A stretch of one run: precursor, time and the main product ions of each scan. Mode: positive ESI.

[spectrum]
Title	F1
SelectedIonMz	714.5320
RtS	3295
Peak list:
146.9797		30
184.0706		12
509.4856		45
531.4667		13
655.4578		100
714.5309		22

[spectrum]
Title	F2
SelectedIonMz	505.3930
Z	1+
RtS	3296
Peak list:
296.7325		23
305.1532		8
341.1085		7
382.0279		11
413.8745		9
487.5565		100

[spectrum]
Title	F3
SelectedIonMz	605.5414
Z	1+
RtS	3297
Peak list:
93.0687		5
95.0844		45
97.1000		21
107.0842		6
109.0998		33
111.0793		2
111.1155		15
121.0996		19
123.1153		17
125.1307		3
135.1150		19
137.1306		8
149.1304		9
151.1460		5
153.1256		3
163.1460		4
165.1613		4
247.2386		10
249.2538		2
265.2491		20
267.2649		8
605.5417		100

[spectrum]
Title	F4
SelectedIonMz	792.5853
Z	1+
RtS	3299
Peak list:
184.0062		100
184.9131		2
607.6021		4
651.6066		24
733.5665		3

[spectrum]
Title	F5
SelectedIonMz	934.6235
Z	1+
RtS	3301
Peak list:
253.1794		10
286.9512		25
310.0029		10
389.9952		12
425.0762		10
426.1055		35
506.2714		10
572.6157		10
636.3146		14
674.5432		11
729.9476		12
751.9174		35
804.5686		20
836.5542		12
875.4856		100
876.2253		31
877.5172		57
878.6471		83
879.7039		21
898.2141		10
917.4135		49
918.3691		15

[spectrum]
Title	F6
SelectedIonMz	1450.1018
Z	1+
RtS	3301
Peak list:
690.6841		4
692.5720		100
693.2640		4
693.8870		2
706.6858		10
716.5679		2
718.6965		3
732.6138		4
733.5862		2
758.6056		77
759.7112		5
772.6071		17
875.6553		4
941.6959		11
1391.1215		7

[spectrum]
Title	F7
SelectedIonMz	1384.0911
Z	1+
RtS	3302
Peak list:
691.9725		5
692.6090		100
693.6658		5
706.6569		13
875.7472		10
1325.1141		3

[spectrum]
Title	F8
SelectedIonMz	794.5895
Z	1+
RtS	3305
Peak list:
183.9963		60
184.9573		16
185.9780		6
611.5386		17
653.5757		5
735.5325		100

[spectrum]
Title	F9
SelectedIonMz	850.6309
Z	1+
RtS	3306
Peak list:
184.0542		24
262.1001		21
405.6567		9
490.4775		11
566.3995		12
568.5582		23
643.8835		12
665.6425		27
667.6110		17
693.9930		9
709.7458		17
752.7660		15
754.6410		13
763.4885		36
768.5933		25
790.6271		21
791.6176		100
792.7751		21
820.0321		9
832.8267		27
833.6792		9
850.6395		69

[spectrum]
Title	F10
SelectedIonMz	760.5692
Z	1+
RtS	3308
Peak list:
184.0801		100
185.0854		15
431.4759		2
626.6243		3
635.8538		3
636.6265		3
717.6736		2

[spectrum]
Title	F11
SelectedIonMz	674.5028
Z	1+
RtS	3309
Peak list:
285.2289		2
311.2304		25
336.2221		9
339.2736		2
364.2748		100
390.2733		15
656.5137		15

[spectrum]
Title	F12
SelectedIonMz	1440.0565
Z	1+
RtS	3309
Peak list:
691.7467		5
692.6104		84
693.6232		100
694.6935		32
706.5829		11
707.7201		11
720.4792		7
721.6771		12
746.6774		62
747.6442		79
748.6304		34
760.6460		9
761.6591		15
762.7424		3
766.6434		4
831.8234		3
875.7821		3
929.8508		4
930.8062		12
1188.1681		3
1380.3315		8
1381.1682		8

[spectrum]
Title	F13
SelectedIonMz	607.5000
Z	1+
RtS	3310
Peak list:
91.0531		19
93.0688		35
95.0844		98
96.0872		16
97.0636		26
97.1000		39
105.0683		8
107.0840		24
109.0998		52
110.1032		10
111.1153		20
117.0682		11
119.0831		10
121.0995		57
122.1034		10
123.1150		28
131.0837		9
135.1149		31
136.1190		9
149.1301		12
279.2643		100
495.2628		10

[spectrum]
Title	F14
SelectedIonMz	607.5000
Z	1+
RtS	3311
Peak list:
135.1337		3
169.1308		3
195.1523		4
239.1446		3
248.2909		3
249.2125		3
261.3106		5
265.2322		20
266.3111		23
267.2541		19
268.3047		6
269.2768		3
277.2969		4
279.3214		100
293.2906		3
309.2795		4
321.3496		3
322.3520		4
533.6231		10
551.4301		14
589.4597		11
590.3552		3

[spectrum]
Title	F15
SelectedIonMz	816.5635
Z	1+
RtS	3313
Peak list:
184.0012		95
249.1443		6
396.1959		4
405.4924		9
448.4065		5
490.5999		5
518.3687		5
526.3331		3
530.2661		4
550.3574		16
551.1663		5
551.9389		6
560.5429		9
580.3540		5
609.5994		5
692.4829		6
693.5515		5
730.7640		4
757.6388		100
760.5573		5
784.4526		11
798.5540		7

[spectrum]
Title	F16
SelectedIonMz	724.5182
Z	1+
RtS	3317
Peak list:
93.0686		9
95.0843		12
105.0684		5
107.0840		9
109.0997		8
119.0839		9
121.0995		12
129.0528		12
131.0836		6
133.0992		10
135.1148		7
145.0990		4
147.1147		6
149.1302		4
159.1144		4
161.1301		6
187.1449		4
203.1762		7
266.2802		16
335.2529		9
361.2686		100
364.2558		32

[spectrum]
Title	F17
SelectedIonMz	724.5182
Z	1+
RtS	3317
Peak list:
266.3334		3
361.2468		31
364.2435		100
390.3412		7
706.5615		23

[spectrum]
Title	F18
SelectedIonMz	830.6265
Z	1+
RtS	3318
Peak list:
183.9630		13
534.2250		3
647.5413		16
770.1945		3
771.5540		100
772.4427		3
812.2015		2
812.9656		2

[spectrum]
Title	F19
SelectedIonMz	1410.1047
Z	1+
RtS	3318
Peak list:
692.6169		97
693.6085		16
694.6830		5
706.6636		15
716.6729		8
717.6681		12
718.6432		100
719.6552		4
731.7031		3
732.7150		16
875.7291		10
901.7333		10
1351.1256		7

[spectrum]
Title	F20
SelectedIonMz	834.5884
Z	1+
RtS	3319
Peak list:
184.1120		100
185.0939		3
415.0524		4
464.4124		11
510.5510		4
535.4058		3
601.5014		3
649.5662		4
650.7701		6
651.5630		21
654.7645		3
710.5382		5
736.6196		11
747.5625		72
748.7288		4
774.5760		7
775.5206		54
776.8044		3
778.1667		3
779.3890		5
790.3325		4
816.2203		3

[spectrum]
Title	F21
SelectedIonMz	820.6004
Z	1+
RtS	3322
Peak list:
184.0194		100
185.0079		29
186.1537		9
464.3699		2
613.7648		3
637.5840		6
733.7268		2
761.5725		8
802.5980		3

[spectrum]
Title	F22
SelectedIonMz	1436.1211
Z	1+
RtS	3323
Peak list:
692.6469		2
716.6309		6
717.6489		9
718.6130		100
719.5865		14
720.5708		3
732.7084		15
901.6420		8
1377.2039		3

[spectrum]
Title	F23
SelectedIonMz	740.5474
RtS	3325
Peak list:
146.9797		31
184.0706		13
535.5010		40
557.4822		18
599.4933		2
680.4550		3
681.4730		100
740.5453		22

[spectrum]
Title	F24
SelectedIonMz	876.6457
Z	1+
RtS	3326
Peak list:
419.3446		10
508.2746		13
577.7166		10
592.2588		25
605.6771		100
612.4711		10
689.6294		34
690.8148		10
691.8171		84
735.6210		17
752.7737		13
753.5851		11
784.7030		10
789.5275		14
794.6725		86
814.8953		15
816.4713		21
817.5972		81
818.5315		15
819.7252		11
858.6626		51
859.7889		19

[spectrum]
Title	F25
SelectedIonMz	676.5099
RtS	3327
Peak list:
95.0840		3
97.0998		4
109.0994		2
111.1153		2
121.0995		3
135.1149		3
184.0702		11
238.2204		2
266.2806		3
267.2833		5
311.2537		70
312.2567		100
313.2596		69
340.2900		2
364.2557		10
365.2592		17
366.2614		9
535.5004		14

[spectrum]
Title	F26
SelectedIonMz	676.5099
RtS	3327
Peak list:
184.1357		23
265.2360		16
282.2535		7
288.0090		19
312.3411		5
364.2679		78
365.3006		47
366.3972		83
370.2399		9
418.3402		6
438.3708		14
519.3330		13
529.3052		10
535.6665		100
560.4702		10
574.8083		25
583.4229		12
601.6909		12
618.6088		51
657.2882		16
658.5211		97

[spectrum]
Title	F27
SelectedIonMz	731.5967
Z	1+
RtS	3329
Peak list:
166.0852		4
184.0133		100
266.3207		7
310.2183		2
522.8306		9
585.4273		8
589.6996		5
590.4948		10
607.6769		5
654.2490		4
712.5537		2
713.8029		12

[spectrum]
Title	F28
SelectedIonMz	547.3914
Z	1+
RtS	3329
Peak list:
193.1054		94
323.3069		27
485.5707		80
487.3459		65
519.5723		100
529.5275		30
530.9658		17
534.0935		58

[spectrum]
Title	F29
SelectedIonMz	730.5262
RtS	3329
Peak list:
184.0193		57
266.2339		33
354.2520		9
402.4368		9
476.4890		9
488.4555		7
504.1712		18
583.5265		9
584.5780		13
589.6587		99
590.2916		7
605.4574		100
606.5094		81
607.7281		13
610.6625		8
642.8359		8
650.6161		10
667.6825		18
670.6667		35
671.5642		51
711.7678		13
712.7825		13

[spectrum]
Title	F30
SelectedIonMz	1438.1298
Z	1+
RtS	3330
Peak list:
692.6646		3
693.6931		2
718.6678		93
719.6461		100
720.6417		27
732.6555		16
733.6355		16
734.6611		4
746.7186		2
901.6929		8
902.7375		10
903.6698		3
1378.0795		4
1379.2654		3

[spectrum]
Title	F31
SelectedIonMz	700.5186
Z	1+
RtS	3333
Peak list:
162.8849		6
295.0381		18
311.3539		14
313.3409		12
329.3558		16
389.3967		5
390.2975		100
454.3251		15
606.1561		32
639.6641		6
641.5656		27
653.8162		14
656.8560		24
681.9275		18
682.7111		40

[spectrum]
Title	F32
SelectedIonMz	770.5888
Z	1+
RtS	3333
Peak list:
183.9955		100
185.0849		33
186.1151		11
505.3369		3
530.4692		3
563.6343		4
627.7607		2
629.6801		22
647.6320		5
711.6077		12
727.6270		44
728.5739		2
753.1827		2

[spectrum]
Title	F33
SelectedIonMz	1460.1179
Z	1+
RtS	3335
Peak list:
692.5578		19
693.5696		7
706.7006		2
716.6430		6
717.6388		5
718.6037		100
732.6074		10
740.6857		4
741.8059		7
742.6174		62
743.6824		5
744.6040		5
756.6078		12
766.6182		4
767.7100		6
768.6105		15
782.7661		3
901.6790		6
925.6825		9
1401.1608		6

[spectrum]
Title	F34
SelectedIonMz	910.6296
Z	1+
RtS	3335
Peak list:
348.0083		9
406.3095		15
464.2486		15
488.2935		10
528.4521		11
531.1147		13
540.5345		10
628.4592		9
650.6958		21
688.3459		11
725.9133		10
730.7115		9
749.4480		11
801.0276		8
812.9438		11
850.6281		100
851.7576		26
853.5138		8
854.4650		15
892.8873		28
893.7363		36
895.0709		12

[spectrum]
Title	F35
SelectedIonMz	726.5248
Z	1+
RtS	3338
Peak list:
91.0530		18
93.0685		12
95.0842		16
105.0684		16
107.0839		13
119.0838		28
120.0872		10
121.0995		13
129.0528		20
131.0836		11
133.0992		15
147.1147		10
203.1763		21
204.1794		20
266.2801		22
267.2835		29
361.2685		55
362.2717		100
363.2743		61
364.2559		25
365.2590		37
366.2617		19

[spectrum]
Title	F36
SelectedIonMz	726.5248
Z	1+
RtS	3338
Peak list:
163.0884		4
176.2298		5
361.2982		21
362.2780		52
363.0977		15
364.3356		100
365.1879		90
366.3635		36
421.3991		7
438.2370		7
439.3366		3
440.4980		4
451.1377		4
485.4353		5
564.2094		5
627.7163		9
628.5352		6
664.7246		5
666.5696		41
667.5428		35
707.6433		82
708.6425		53

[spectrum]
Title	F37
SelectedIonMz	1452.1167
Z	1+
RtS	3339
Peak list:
716.6530		3
717.7449		4
718.6261		100
719.6223		5
732.6451		13
733.6228		3
734.6018		63
735.6024		6
748.5949		14
901.6532		3
917.5834		9
1393.1133		4

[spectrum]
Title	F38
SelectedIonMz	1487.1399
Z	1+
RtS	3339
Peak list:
718.6596		87
719.6547		28
720.6375		3
732.6902		12
733.6803		4
742.6798		6
743.6949		3
744.6676		8
745.7167		2
768.6545		100
769.6298		31
782.6768		14
783.6521		5
901.6378		7
902.7488		2
951.6432		8
952.6923		3
1427.1560		4
1428.1847		4

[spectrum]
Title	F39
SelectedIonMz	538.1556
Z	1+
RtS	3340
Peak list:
149.0425		97
150.0417		14
151.0392		27
167.0529		18
221.0809		17
223.0617		14
281.0468		74
282.0474		33
283.0439		84
299.0570		81
300.0575		42
301.0546		100
328.9581		9
343.0105		15
344.9704		11
345.9711		9
346.9687		32
359.0229		8
361.0210		23
415.0298		13
416.0314		14
417.0280		85

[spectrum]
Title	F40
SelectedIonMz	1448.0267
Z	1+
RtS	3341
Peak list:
361.2586		10
364.2142		23
484.3113		3
583.4565		7
706.4240		7
718.6541		3
724.5249		100
730.5808		2
946.7731		20

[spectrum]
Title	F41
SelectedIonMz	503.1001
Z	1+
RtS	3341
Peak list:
221.1003		10
238.8881		6
281.1375		100
305.0589		12
321.8771		8
359.4163		14
362.2114		94
415.2275		9
461.2223		11
485.4984		69

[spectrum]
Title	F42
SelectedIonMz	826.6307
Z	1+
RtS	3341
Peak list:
183.9601		26
430.2579		11
471.4399		23
540.0891		13
558.4635		16
603.7198		35
628.9304		27
641.6563		12
685.9457		10
703.5505		11
713.1870		14
714.7893		14
725.6206		23
741.7531		30
760.4784		15
765.3955		18
766.2603		12
767.6796		100
770.6053		54
782.6975		27
794.6837		14
808.6558		39

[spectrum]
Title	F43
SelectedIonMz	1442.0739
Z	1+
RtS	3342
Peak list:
575.5396		7
601.6683		16
628.8152		8
647.2927		5
697.4624		7
706.5980		11
709.5465		5
718.6552		93
719.6335		100
720.5482		16
724.8322		9
736.8755		5
749.5618		7
751.2567		6
760.6998		4
765.5020		4
768.6582		6
878.3643		6
926.4250		13
1126.1403		6
1325.9642		7
1407.4774		8

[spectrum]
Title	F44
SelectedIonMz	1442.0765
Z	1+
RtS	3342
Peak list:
601.6632		4
706.6876		20
707.6157		28
716.6077		4
718.5317		100
719.6210		4
720.7488		9
721.7292		17
722.7297		4
734.7979		15
735.6593		23
736.7815		12
741.4839		4
742.8790		6
768.8813		10
890.8016		4
1378.4484		7
1381.6533		4
1382.3345		5
1383.1165		6
1406.0660		4
1414.6041		4

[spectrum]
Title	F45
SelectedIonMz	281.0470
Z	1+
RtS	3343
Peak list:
185.1090		33
263.9169		50
266.0341		100

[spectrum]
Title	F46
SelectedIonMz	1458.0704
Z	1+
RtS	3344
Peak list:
681.5594		10
690.6168		6
692.6925		9
714.5833		2
716.6108		19
718.7154		3
719.7056		2
721.6985		3
722.7319		3
734.6147		100
735.5142		5
736.7156		4
738.6846		4
740.6238		38
742.7057		19
756.7319		6
766.6445		13
768.7236		13
780.6449		2
925.6526		3
1275.3699		2

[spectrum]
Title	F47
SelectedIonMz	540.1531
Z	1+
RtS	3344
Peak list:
149.0426		77
150.0416		19
151.0393		55
167.0530		14
223.0765		14
281.0470		25
282.0473		20
283.0441		83
284.0444		27
285.0415		34
299.0566		30
300.0578		28
301.0546		100
302.0548		32
303.0520		37
346.9687		26
347.9691		13
348.9669		24
361.0208		13
417.0282		18
418.0282		15
419.0268		47

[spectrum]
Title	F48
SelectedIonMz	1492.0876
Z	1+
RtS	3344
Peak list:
627.6628		24
718.5973		67
719.6825		56
720.6396		16
724.6235		13
732.7405		19
734.6224		88
745.7106		18
746.5987		20
747.6547		16
748.7180		13
756.6520		14
757.5807		19
758.5936		100
759.5973		12
760.6824		19
768.4816		56
772.7412		53
773.6127		86
774.6332		25
786.6782		12
943.5198		20

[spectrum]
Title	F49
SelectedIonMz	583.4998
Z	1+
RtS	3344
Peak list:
91.0532		21
93.0686		37
95.0843		61
97.0634		22
97.0998		25
105.0685		17
107.0841		23
109.0997		30
117.0685		10
119.0840		23
121.0995		43
123.1155		6
131.0838		13
133.0990		18
135.1149		23
147.1145		8
149.1308		9
185.1310		7
203.1772		9
279.2643		100
285.2197		6
583.4976		17

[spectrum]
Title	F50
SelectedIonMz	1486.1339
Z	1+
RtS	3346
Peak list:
718.6146		84
719.6935		4
732.6492		11
742.7079		10
743.6282		5
744.6320		9
766.7366		3
767.7936		5
768.6506		100
769.6180		5
782.6942		13
794.7217		2
901.6891		6
951.7184		7
1427.0535		6

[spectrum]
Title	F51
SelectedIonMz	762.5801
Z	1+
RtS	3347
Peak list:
184.0063		100
184.9983		26
186.0127		12
719.5073		5

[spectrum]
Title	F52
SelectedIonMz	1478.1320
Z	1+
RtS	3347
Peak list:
716.6798		3
717.7577		3
718.6545		100
719.7318		6
732.5994		11
734.6403		34
735.6567		16
736.7666		3
742.6591		14
743.6538		16
744.6611		45
748.6262		6
749.6825		3
757.6892		3
758.6357		5
760.6412		68
761.6630		4
774.6425		14
901.6971		3
917.6516		5
943.7062		9
1419.1598		9

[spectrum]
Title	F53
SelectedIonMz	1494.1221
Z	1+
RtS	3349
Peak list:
734.5985		99
735.6832		3
748.6292		15
760.5950		100
761.6584		3
774.6329		16
917.6786		6
943.7489		7
1435.1667		6

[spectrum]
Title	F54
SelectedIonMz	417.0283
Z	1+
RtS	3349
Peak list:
326.9977		13
327.9481		28
328.9178		100
330.1544		13
347.0088		4
401.0117		7

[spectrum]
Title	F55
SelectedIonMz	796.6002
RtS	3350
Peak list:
184.0533		100
185.0430		28
186.0658		10
540.4091		2
655.5988		2
737.7045		4
753.5842		6

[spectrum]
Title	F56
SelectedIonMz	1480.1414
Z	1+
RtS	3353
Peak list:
718.6820		94
719.6564		100
720.6726		16
732.6956		9
733.7212		13
734.6658		18
735.6921		15
736.6573		4
744.7052		27
745.6952		29
746.6666		8
758.7899		3
759.8356		5
760.6747		56
761.6582		68
762.6549		14
774.6965		12
775.6896		15
943.7051		8
944.7334		12
1420.1604		10
1421.3267		4

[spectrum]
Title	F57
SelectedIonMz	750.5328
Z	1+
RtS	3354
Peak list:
91.0531		11
93.0687		12
95.0844		13
105.0686		10
107.0842		10
109.0998		7
117.0684		6
119.0840		16
121.0996		12
129.0530		7
131.0838		9
133.0994		12
135.1150		7
145.0992		6
147.1148		8
203.1764		12
266.2804		10
292.2958		12
361.2690		59
364.2563		20
387.2844		100
390.2718		25

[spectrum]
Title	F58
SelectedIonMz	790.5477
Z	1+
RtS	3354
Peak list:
95.0839		4
146.9796		79
164.0035		2
184.0705		100
326.9437		2
585.5151		26
605.5414		10
607.4968		71
731.4876		93

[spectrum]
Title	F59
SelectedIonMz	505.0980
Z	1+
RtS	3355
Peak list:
147.0647		8
149.0427		100
150.0427		12
151.0391		25
167.0526		18
221.0799		12
223.0762		6
281.0467		31
282.0478		13
283.0437		40
299.0579		33
300.0587		12
301.0548		42
327.9512		6
328.9571		10
343.0127		10
344.9695		14
345.9742		8
346.9691		40
361.0225		13
417.0269		17
445.2793		6

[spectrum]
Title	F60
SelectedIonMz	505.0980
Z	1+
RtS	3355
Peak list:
221.0294		10
222.0409		3
223.1656		9
281.0383		60
282.0042		33
283.0230		100
301.0334		5
341.0992		8
343.0041		16
414.9681		10
416.0536		7
416.9944		46

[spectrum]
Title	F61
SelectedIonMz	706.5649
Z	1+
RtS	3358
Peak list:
184.0510		45
266.2181		100
402.2975		2
420.3525		6
523.6875		2
561.6011		8
582.3842		3
583.6373		8
663.7623		2

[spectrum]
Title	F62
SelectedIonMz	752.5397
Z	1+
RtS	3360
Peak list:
91.0530		22
93.0686		17
95.0842		22
105.0684		15
107.0841		12
119.0839		25
121.0993		17
129.0526		13
133.0991		13
203.1768		14
204.1792		12
293.2993		14
361.2688		35
362.2719		56
363.2746		35
364.2560		16
365.2593		18
387.2840		49
388.2874		100
389.2897		74
390.2708		15
391.2745		26

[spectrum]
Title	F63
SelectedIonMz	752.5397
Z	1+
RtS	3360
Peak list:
362.2866		28
363.3533		32
364.4392		40
365.2707		40
366.3287		62
388.3611		64
389.3582		23
390.3301		61
391.2974		13
392.2678		52
597.6281		94
611.7480		33
693.6158		100
733.7719		57
734.4390		61
735.0609		78
738.7024		92

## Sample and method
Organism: Homo sapiens
MS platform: LTQ Orbitrap Velos
Preparation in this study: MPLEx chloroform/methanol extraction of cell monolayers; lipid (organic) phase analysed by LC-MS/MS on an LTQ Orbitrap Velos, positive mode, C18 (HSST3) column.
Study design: Human Calu-3 lung cells were infected with pandemic H1N1 influenza virus (Cal04) or mock-infected, and lipids were profiled over a time course. Five biological replicates per condition and time point were collected.
This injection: strain: Calu-3; extract: MPLEx chloroform/methanol, organic phase (lipids); method: lipidomics LC-MS/MS, positive mode, C18 column, LTQ Orbitrap Velos; treatment: pandemic H1N1 influenza virus (Cal04); time: 48 h; material: cultured lung cells, lipid extract
Title: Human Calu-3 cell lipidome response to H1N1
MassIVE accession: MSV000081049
